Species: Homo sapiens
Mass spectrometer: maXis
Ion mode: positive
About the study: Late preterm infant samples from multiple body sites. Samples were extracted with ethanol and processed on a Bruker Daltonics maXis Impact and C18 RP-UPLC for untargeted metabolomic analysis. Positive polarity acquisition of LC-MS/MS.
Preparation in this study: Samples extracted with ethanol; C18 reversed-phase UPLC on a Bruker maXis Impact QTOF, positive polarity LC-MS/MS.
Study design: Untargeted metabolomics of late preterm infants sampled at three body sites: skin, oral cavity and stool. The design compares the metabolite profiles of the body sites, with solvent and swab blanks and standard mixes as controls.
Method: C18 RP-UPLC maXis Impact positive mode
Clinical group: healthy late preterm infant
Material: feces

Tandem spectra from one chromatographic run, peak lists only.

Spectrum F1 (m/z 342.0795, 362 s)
- ABUNDANT, 40-100%: 105.032, 149.058
- LESS ABUNDANT, 10-40%: 150.983, 163.074, 212.983, 238.998, 283.024
- LOW ABUNDANCE, 0-10%: 77.039, 95.048, 106.036, 150.063, 168.994, 176.999, 194.973, 195.009, 220.988, 230.993, 240.229, 257.008, 265.011, 284.026

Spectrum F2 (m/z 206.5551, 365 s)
- ABUNDANT, 40-100%: 105.033, 179.000, 197.011
- LESS ABUNDANT, 10-40%: 77.038, 95.047, 106.047, 116.999, 150.980, 160.989
- LOW ABUNDANCE, 0-10%: 105.070, 196.978

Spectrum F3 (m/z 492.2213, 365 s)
- ABUNDANT, 40-100%: 105.032, 149.058, 334.092
- LESS ABUNDANT, 10-40%: 184.071, 215.020, 335.095, 371.076, 389.086, 475.101
- LOW ABUNDANCE, 0-10%: 104.105, 106.035, 150.060, 178.999, 197.010, 267.050, 285.062, 326.158, 336.090, 345.060, 355.211, 372.082, 373.223, 476.105

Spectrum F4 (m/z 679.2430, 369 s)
- ABUNDANT, 40-100%: 337.101, 365.132
- LESS ABUNDANT, 10-40%: 338.103, 366.134
- LOW ABUNDANCE, 0-10%: 365.191, 365.226, 367.137, 367.204, 677.436

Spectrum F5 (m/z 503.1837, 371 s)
- ABUNDANT, 40-100%: 149.057
- LESS ABUNDANT, 10-40%: 105.031, 150.061
- LOW ABUNDANCE, 0-10%: 99.042, 193.083, 282.079, 337.124

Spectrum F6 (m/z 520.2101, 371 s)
- ABUNDANT, 40-100%: 149.058
- LESS ABUNDANT, 10-40%: 105.032, 184.071
- LOW ABUNDANCE, 0-10%: 99.041, 150.061, 185.072, 193.083, 337.126

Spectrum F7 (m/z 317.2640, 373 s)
- ABUNDANT, 40-100%: 149.057
- LESS ABUNDANT, 10-40%: 105.032, 150.061
- LOW ABUNDANCE, 0-10%: 81.068, 95.084, 97.100, 106.035, 109.099, 123.115, 147.114

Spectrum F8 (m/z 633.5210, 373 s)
- ABUNDANT, 40-100%: 281.244, 299.254
- LESS ABUNDANT, 10-40%: 97.099, 141.125, 149.057, 155.140, 245.222, 253.250, 263.234, 279.228, 297.238, 300.256, 337.099
- LOW ABUNDANCE, 0-10%: 83.085, 95.084, 109.099, 111.115, 123.114, 125.093, 135.115, 137.131, 149.131, 151.110, 153.125, 155.105, 161.130, 171.101, 179.141, 187.130, 189.110, 227.123, 264.237, 280.232, 282.246, 317.264, 425.244

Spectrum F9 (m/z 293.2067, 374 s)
- ABUNDANT, 40-100%: 293.207
- LESS ABUNDANT, 10-40%: 95.048, 151.109
- LOW ABUNDANCE, 0-10%: 79.053, 81.069, 91.053, 95.082, 97.063, 97.101, 105.034, 105.067, 107.083, 109.063, 109.098, 119.083, 121.063, 121.097, 129.070, 131.083, 135.116, 147.118, 149.092, 159.114, 163.109, 164.115, 165.123, 177.125, 178.999, 179.142, 184.071, 197.009, 201.160, 215.020, 223.131, 275.201, 277.218

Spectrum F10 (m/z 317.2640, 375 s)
- ABUNDANT, 40-100%: 149.057
- LESS ABUNDANT, 10-40%: 105.032, 150.061
- LOW ABUNDANCE, 0-10%: 106.035

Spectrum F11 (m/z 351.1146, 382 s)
- ABUNDANT, 40-100%: 351.115
- LESS ABUNDANT, 10-40%: 243.158, 259.154, 261.169, 287.185
- LOW ABUNDANCE, 0-10%: 91.052, 93.071, 95.047, 95.083, 98.974, 105.068, 107.084, 109.097, 119.081, 133.012, 135.116, 149.055, 151.110, 215.017, 225.147, 241.142, 262.173, 277.165, 277.216, 279.182, 281.180, 288.190, 305.197, 323.203, 349.158, 349.194

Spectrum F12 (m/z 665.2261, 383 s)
- ABUNDANT, 40-100%: 337.099, 351.114
- LESS ABUNDANT, 10-40%: 338.102, 352.118
- LOW ABUNDANCE, 0-10%: 339.105, 353.122, 355.145, 371.204, 663.241, 663.414

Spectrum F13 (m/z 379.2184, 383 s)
- ABUNDANT, 40-100%: 175.013
- LESS ABUNDANT, 10-40%: 193.023, 249.082
- LOW ABUNDANCE, 0-10%: 105.031, 135.114, 147.020, 147.111, 176.016, 377.223, 377.269

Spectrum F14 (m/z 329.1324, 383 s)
- ABUNDANT, 40-100%: 149.057, 163.073
- LESS ABUNDANT, 10-40%: 105.031, 119.047
- LOW ABUNDANCE, 0-10%: 91.052, 107.083, 109.097, 120.050, 150.060, 164.076

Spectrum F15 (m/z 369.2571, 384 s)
- ABUNDANT, 40-100%: 151.109, 277.212
- LESS ABUNDANT, 10-40%: 79.053, 81.032, 81.069, 93.069, 95.047, 95.082, 105.067, 107.084, 109.100, 119.083, 125.095, 133.098, 135.078, 135.112, 147.113, 161.129, 165.124, 179.140, 193.119, 231.207, 249.218, 268.260
- LOW ABUNDANCE, 0-10%: 83.047, 83.085, 91.051, 109.062, 121.097, 123.114, 145.099, 149.130, 152.112, 153.086, 163.146, 259.202

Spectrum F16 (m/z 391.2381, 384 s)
- ABUNDANT, 40-100%: 391.238
- LESS ABUNDANT, 10-40%: 261.168, 287.186, 305.195
- LOW ABUNDANCE, 0-10%: 105.029, 107.085, 149.058, 164.984, 243.160, 279.178, 288.190, 306.196, 367.136, 385.154, 387.146, 389.223

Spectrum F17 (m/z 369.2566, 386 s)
- ABUNDANT, 40-100%: 136.997, 151.108
- LESS ABUNDANT, 10-40%: 81.032, 95.046, 105.030, 105.067, 109.101, 133.098, 155.007, 161.129, 163.072, 165.124, 193.118, 211.071, 231.205, 249.218, 268.259, 277.212
- LOW ABUNDANCE, 0-10%: 79.053, 81.070, 91.052, 93.067, 95.082, 107.084, 109.062, 117.066, 119.084, 121.098, 125.093, 131.084, 135.116, 145.097, 147.113, 153.090, 157.101, 159.112

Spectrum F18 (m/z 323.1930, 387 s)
- ABUNDANT, 40-100%: 136.997
- LESS ABUNDANT, 10-40%: 109.003, 155.008
- LOW ABUNDANCE, 0-10%: 138.001, 211.070

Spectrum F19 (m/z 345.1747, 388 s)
- ABUNDANT, 40-100%: 105.031, 163.072, 345.175
- LESS ABUNDANT, 10-40%: 164.073, 233.050, 289.112
- LOW ABUNDANCE, 0-10%: 67.055, 95.084, 106.036, 109.098, 121.100, 147.116, 165.086, 215.039, 228.973, 240.228, 290.119

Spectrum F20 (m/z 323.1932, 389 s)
- ABUNDANT, 40-100%: 136.998
- LESS ABUNDANT, 10-40%: 109.003, 155.008
- LOW ABUNDANCE, 0-10%: 138.001, 211.069

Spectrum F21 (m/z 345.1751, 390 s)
- ABUNDANT, 40-100%: 105.031, 163.073
- LESS ABUNDANT, 10-40%: 164.077, 289.112
- LOW ABUNDANCE, 0-10%: 106.035, 133.099, 145.098, 240.228, 291.090, 345.175

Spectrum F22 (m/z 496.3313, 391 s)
- ABUNDANT, 40-100%: 184.070
- LESS ABUNDANT, 10-40%: 104.105, 496.331
- LOW ABUNDANCE, 0-10%: 86.094, 124.998, 185.074, 258.106, 313.269, 478.321

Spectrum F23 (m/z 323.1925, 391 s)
- ABUNDANT, 40-100%: 98.982, 136.997, 138.977, 156.987
- LESS ABUNDANT, 10-40%: 110.982
- LOW ABUNDANCE, 0-10%: 109.002, 116.993, 121.100, 155.007, 174.995, 213.047

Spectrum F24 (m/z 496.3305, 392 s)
- ABUNDANT, 40-100%: 184.070
- LESS ABUNDANT, 10-40%: 104.104, 496.331
- LOW ABUNDANCE, 0-10%: 86.095, 124.997, 185.072, 258.106, 313.267, 478.320

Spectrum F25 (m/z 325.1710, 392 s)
- ABUNDANT, 40-100%: 98.982, 138.976, 156.987
- LESS ABUNDANT, 10-40%: 110.982, 136.998, 213.049
- LOW ABUNDANCE, 0-10%: 81.066, 95.083, 116.991, 121.098, 149.056, 155.006, 163.144, 174.993

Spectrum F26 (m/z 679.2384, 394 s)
- ABUNDANT, 40-100%: 337.098, 365.129
- LESS ABUNDANT, 10-40%: 338.101, 366.132
- LOW ABUNDANCE, 0-10%: 335.215, 337.228, 339.105

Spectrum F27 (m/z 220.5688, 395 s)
- ABUNDANT, 40-100%: 105.031, 178.999, 197.008, 215.018
- LESS ABUNDANT, 10-40%: 95.046, 150.981
- LOW ABUNDANCE, 0-10%: 77.037, 106.036, 160.988, 168.993, 198.010, 216.020

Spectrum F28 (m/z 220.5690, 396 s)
- ABUNDANT, 40-100%: 105.032, 178.998, 197.008, 215.020
- LESS ABUNDANT, 10-40%: 77.037, 95.046, 150.981, 160.990, 168.993
- LOW ABUNDANCE, 0-10%: 56.966, 106.038, 141.089, 198.009, 216.021

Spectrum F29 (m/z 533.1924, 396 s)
- ABUNDANT, 40-100%: 105.031, 163.073, 362.121, 503.129
- LESS ABUNDANT, 10-40%: 164.076, 215.018, 363.123, 504.134, 521.140, 531.341
- LOW ABUNDANCE, 0-10%: 106.035, 109.098, 125.094, 139.073, 149.058, 157.083, 160.987, 165.081, 175.092, 178.999, 197.009, 213.109, 216.022, 227.123, 233.028, 301.098, 341.066, 341.260, 357.223, 359.078, 364.116, 399.100, 400.110, 505.139, 507.118, 522.141

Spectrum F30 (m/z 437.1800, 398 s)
- ABUNDANT, 40-100%: 155.067, 261.170, 266.278, 287.184, 331.210, 375.237, 437.181
- LESS ABUNDANT, 10-40%: 111.042, 152.992, 157.085, 163.129, 173.077, 180.985, 243.161, 279.179, 305.195, 332.212, 341.260, 349.220, 357.224, 376.241
- LOW ABUNDANCE, 0-10%: 89.058, 93.069, 107.067, 123.079, 145.119, 156.072, 259.153, 261.130, 262.171, 267.285, 288.186, 317.189, 342.263, 373.219, 435.274
